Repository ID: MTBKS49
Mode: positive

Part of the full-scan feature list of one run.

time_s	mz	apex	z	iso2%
96	744.944	4.8e1	-	-
96	495.465	3.9e1	-	-
96	178.037	1.4e2	-	-
96	953.022	6.2e1	-	-
97	736.044	4.4e1	-	-
97	720.024	3.9e1	-	-
97	129.029	6.9e1	-	-
97	202.128	3.9e1	-	-
98	413.013	7.5e1	-	-
98	291.979	4.8e1	-	-
98	214.970	5.3e1	-	-
99	158.965	5.1e1	-	-
99	396.997	4.2e1	-	-
99	454.849	4.0e1	-	-
99	263.017	5.3e1	-	-
99	298.087	4.1e1	-	-
100	211.965	1.1e2	-	-
100	231.976	9.6e1	-	-
100	229.971	5.2e1	-	-
100	326.970	1.1e2	1	15
100	233.969	5.1e1	-	-
100	104.110	4.4e1	-	-
100	189.042	4.1e1	-	-
101	169.977	8.8e1	-	-
101	147.076	4.6e1	-	-
101	256.126	4.5e1	-	-
101	277.033	1.9e2	-	-
101	141.962	1.8e2	-	-
101	228.968	1.7e2	-	-
101	224.974	9.1e1	1	-
101	341.009	5.4e1	-	-
101	453.851	4.0e1	-	-
102	185.974	8.8e1	-	-
102	182.965	6.6e1	-	-
102	142.992	5.9e1	-	-
102	258.984	4.6e1	-	-
102	502.117	8.0e1	-	-
103	186.974	1.6e2	-	-
103	101.966	1.3e2	-	-
103	140.997	1.3e2	-	-
103	360.141	5.3e1	-	-
104	291.976	4.4e1	-	-
104	545.137	1.1e2	-	-
104	546.134	8.0e1	-	-
104	139.990	7.8e1	-	-
105	142.993	6.1e1	-	-
105	160.109	5.4e1	-	-
105	137.966	4.4e1	-	-
106	114.959	7.6e1	-	-
106	116.958	4.0e1	-	-
107	707.184	6.8e1	-	-
107	223.066	4.3e1	-	-
107	319.989	5.2e1	-	-
107	424.108	4.3e1	-	-
108	415.030	7.9e1	-	-
108	368.982	6.0e1	-	-
108	113.035	4.0e1	-	-
108	366.984	1.2e2	-	-
108	411.018	9.6e1	-	-
108	308.978	6.4e1	-	-
108	419.864	4.4e1	-	-
108	293.985	4.3e1	-	-
109	290.980	1.0e2	-	-
109	199.943	4.2e1	-	-
109	305.997	5.1e1	-	-
109	422.866	4.9e1	-	-
110	136.076	1.1e2	-	-
110	218.969	1.0e2	-	-
110	482.115	7.4e1	-	-
110	143.997	6.9e1	-	-
110	409.009	6.8e1	-	-
110	220.962	6.8e1	-	-
110	312.130	6.5e1	-	-
110	414.864	4.9e1	-	-
110	221.096	4.6e1	-	-
110	185.966	4.1e1	-	-
110	581.947	4.0e1	-	-
110	294.977	1.7e2	-	-
110	355.076	9.5e1	-	-
110	411.011	9.0e1	-	-
110	257.005	8.4e1	-	-
110	297.087	7.3e1	-	-
110	322.996	6.7e1	-	-
110	615.163	5.8e1	-	-
110	229.158	4.5e1	-	-
111	484.119	1.9e2	1	-
111	213.977	1.9e2	1	-
111	241.156	1.2e2	-	-
111	285.979	9.8e1	-	-
111	216.988	9.0e1	-	-
111	420.863	8.4e1	-	-
111	189.957	8.1e1	-	-
111	219.975	8.1e1	-	-
111	346.056	6.1e1	-	-
111	418.860	5.8e1	-	-
111	147.049	5.5e1	-	-
111	298.566	5.2e1	-	-
111	319.994	4.9e1	-	-
111	362.013	4.8e1	-	-
111	327.005	4.6e1	-	-
111	221.092	4.6e1	-	-
111	335.041	4.6e1	-	-
111	414.856	4.2e1	-	-
111	275.562	4.1e1	-	-
111	226.988	5.1e1	-	-
111	689.117	4.4e1	-	-
111	535.885	3.9e1	-	-
112	166.074	8.9e1	-	-
115	703.131	4.5e1	-	-
116	778.309	6.1e1	-	-
116	784.296	4.6e1	-	-
116	138.093	1.6e2	1	-
116	186.972	1.2e2	-	-
116	241.159	7.6e1	-	-
117	297.168	6.1e1	-	-
117	428.039	1.6e2	1	55
117	192.053	1.5e2	-	-
117	505.994	1.4e2	-	-
117	425.031	1.3e2	1	-
117	265.986	9.5e1	-	-
117	511.991	9.2e1	1	-
117	267.979	4.6e1	-	-
117	291.177	4.3e1	-	-
117	639.079	4.0e1	-	-
118	583.176	1.3e2	1	-
118	780.320	4.5e1	-	-
119	147.050	1.8e2	-	-
119	180.074	4.2e1	-	-
119	116.073	3.9e1	-	-
120	133.106	1.7e2	1	-
120	626.020	5.4e1	-	-
122	140.036	8.3e1	-	-
122	382.845	4.3e1	-	-
123	142.992	6.6e1	-	-
123	241.155	8.4e1	-	-
124	147.939	6.6e1	-	-
124	140.954	6.3e1	-	-
125	149.934	4.4e1	-	-
125	195.071	4.9e1	-	-
126	139.990	7.4e1	-	-
126	182.964	7.2e1	-	-
126	281.056	4.1e1	-	-
126	158.964	1.4e2	-	-
126	229.156	8.3e1	-	-
126	177.056	4.9e1	-	-
127	297.082	5.0e1	-	-
127	314.184	5.0e1	-	-
128	286.937	1.5e2	-	-
128	147.952	1.3e2	-	-
128	335.919	6.9e1	-	-
128	378.922	6.9e1	-	-
128	236.939	4.5e1	-	-
128	212.935	4.4e1	-	-
129	169.968	1.1e2	-	-
129	290.929	6.1e1	-	-
129	238.958	5.8e1	-	-
129	221.095	5.2e1	-	-
129	249.928	4.8e1	-	-
129	244.941	4.5e1	-	-
129	261.148	4.3e1	-	-
129	144.009	2.0e2	-	-
129	401.930	1.6e2	-	-
129	374.906	1.1e2	-	-
129	284.962	1.1e2	-	-
129	339.937	9.8e1	-	-
129	372.910	8.4e1	-	-
129	376.904	8.1e1	-	-
129	258.938	7.8e1	1	-
129	236.944	7.0e1	-	-
129	387.943	6.6e1	-	-
129	287.904	5.9e1	-	-
129	203.084	5.0e1	-	-
129	399.932	4.2e1	-	-
130	377.935	1.9e2	-	-
130	142.772	1.8e2	-	-
130	342.927	1.7e2	-	-
130	142.299	1.5e2	-	-
130	197.931	1.4e2	-	-
130	142.871	1.4e2	-	-
130	239.467	1.3e2	-	-
130	479.936	1.2e2	-	-
130	388.931	1.2e2	-	-
130	241.465	1.1e2	-	-
130	163.994	1.1e2	-	-
130	289.021	1.0e2	-	-
130	199.929	9.3e1	-	-
130	472.935	8.7e1	1	-
130	146.068	7.9e1	-	-
130	277.960	7.1e1	-	-
130	481.935	7.0e1	-	-
130	170.967	6.2e1	-	-
130	235.009	6.1e1	-	-
130	246.933	5.1e1	-	-
130	143.115	5.1e1	-	-
130	525.954	4.8e1	-	-
130	517.907	4.7e1	-	-
130	311.966	4.6e1	-	-
130	247.930	1.6e2	-	-
130	241.936	1.4e2	-	-
130	240.929	1.3e2	-	-
